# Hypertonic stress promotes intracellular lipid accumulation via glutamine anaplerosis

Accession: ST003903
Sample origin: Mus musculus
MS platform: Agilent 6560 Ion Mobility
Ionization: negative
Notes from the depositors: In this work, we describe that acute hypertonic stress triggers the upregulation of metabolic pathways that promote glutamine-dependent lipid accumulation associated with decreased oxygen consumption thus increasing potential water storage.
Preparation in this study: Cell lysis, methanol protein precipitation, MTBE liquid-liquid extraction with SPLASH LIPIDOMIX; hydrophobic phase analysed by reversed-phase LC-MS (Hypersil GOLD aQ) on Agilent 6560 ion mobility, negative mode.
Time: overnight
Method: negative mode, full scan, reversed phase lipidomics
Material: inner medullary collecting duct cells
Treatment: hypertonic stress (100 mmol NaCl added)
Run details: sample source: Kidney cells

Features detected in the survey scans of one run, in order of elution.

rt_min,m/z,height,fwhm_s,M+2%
11.59,689.0386,1.0e4,66,-
11.59,267.0006,9.9e3,8,-
11.59,617.0310,9.8e3,68,-
11.59,805.0482,9.8e3,67,-
11.59,687.0385,9.8e3,66,-
11.59,669.0363,9.7e3,65,-
11.59,599.0285,9.6e3,65,-
11.59,701.0396,9.6e3,67,-
11.59,624.5651,9.5e3,31,-
11.59,839.0511,8.9e3,66,-
11.59,847.0520,8.5e3,68,-
11.60,339.3269,2.6e4,7,-
11.60,527.0239,1.1e4,66,-
11.60,523.0220,1.0e4,67,-
11.60,567.0257,1.0e4,63,-
11.60,365.0114,1.0e4,52,-
11.60,683.0381,9.8e3,67,-
11.60,819.0498,9.5e3,53,-
11.60,635.0336,9.2e3,68,-
11.60,353.0095,9.1e3,13,-
11.60,679.5864,9.0e3,28,-
11.60,685.0383,8.9e3,65,-
11.60,849.0529,8.3e3,69,-
11.62,487.0195,1.2e4,66,-
11.62,545.0238,1.1e4,66,-
11.62,349.0071,1.1e4,64,-
11.62,605.0305,1.0e4,68,-
11.62,595.0273,1.0e4,67,-
11.62,715.0411,1.0e4,67,-
11.62,507.0224,1.0e4,66,-
11.62,409.0120,1.0e4,64,-
11.62,767.0454,9.6e3,66,-
11.62,539.0245,9.1e3,65,-
11.62,799.0482,8.9e3,67,-
11.62,1144.9261,8.5e3,48,-
11.62,877.0553,8.1e3,40,-
11.62,907.0568,7.9e3,63,-
11.62,690.4348,7.8e3,4,-
11.62,305.0203,7.8e3,11,-
11.64,848.5506,1.9e4,21,-
11.64,323.0086,1.4e4,64,-
11.64,401.0107,1.4e4,60,-
11.64,723.0415,1.0e4,66,-
11.64,613.0290,9.9e3,67,-
11.64,721.0423,9.3e3,50,-
11.64,745.0414,9.1e3,67,-
11.64,801.0491,9.1e3,28,-
11.64,851.0537,9.1e3,38,-
11.64,843.0517,8.6e3,67,-
11.64,865.0528,8.6e3,65,-
11.64,927.0594,8.5e3,67,-
11.64,186.9997,8.5e3,37,-
11.64,883.0541,8.4e3,69,-
11.65,769.5027,2.4e4,9,-
11.65,297.0014,1.1e4,51,-
11.65,597.0296,1.0e4,64,-
11.65,459.0182,9.9e3,62,-
11.65,755.0440,9.9e3,65,-
11.65,254.9959,9.8e3,15,-
11.65,263.0054,8.9e3,9,-
11.65,917.0592,7.9e3,50,-
11.67,331.0015,1.2e4,64,-
11.67,695.0356,1.0e4,66,-
11.67,657.0355,1.0e4,63,-
11.67,716.5211,9.3e3,4,-
11.67,811.0495,9.2e3,66,-
11.67,667.0372,8.3e3,66,-
11.67,245.0023,8.2e3,9,-
11.69,619.5663,2.1e4,32,-
11.69,714.5064,1.9e4,28,-
11.69,726.5304,1.6e4,8,-
11.69,621.5783,1.6e4,31,-
11.69,551.5311,1.3e4,37,-
11.69,703.0408,1.0e4,67,-
11.69,707.0392,1.0e4,65,-
11.69,787.0476,9.2e3,68,-
11.69,885.0559,9.2e3,41,-
11.69,713.0399,8.9e3,66,-
11.69,900.5762,8.8e3,6,-
11.69,766.5247,7.9e3,9,-
11.70,1475.0350,2.2e4,9,48
11.70,633.0335,1.0e4,68,-
11.70,677.0356,1.0e4,66,-
11.70,803.0480,9.3e3,63,-
11.70,825.0506,8.8e3,67,-
11.70,816.5014,8.6e3,5,-
11.70,1449.0259,8.0e3,4,-
11.72,623.5621,2.0e4,45,-
11.72,783.5111,1.7e4,16,-
11.72,1492.0171,1.5e4,8,48
11.72,721.5459,1.2e4,5,-
11.72,519.0230,1.1e4,68,-
11.72,541.0249,1.1e4,55,-
11.72,463.0181,1.1e4,67,-
11.72,737.0428,9.7e3,67,-
11.72,785.0470,9.5e3,65,-
11.72,303.0026,9.0e3,46,-
11.74,497.0213,1.3e4,66,-
11.74,561.0274,1.2e4,65,-
11.74,705.0397,9.8e3,67,-
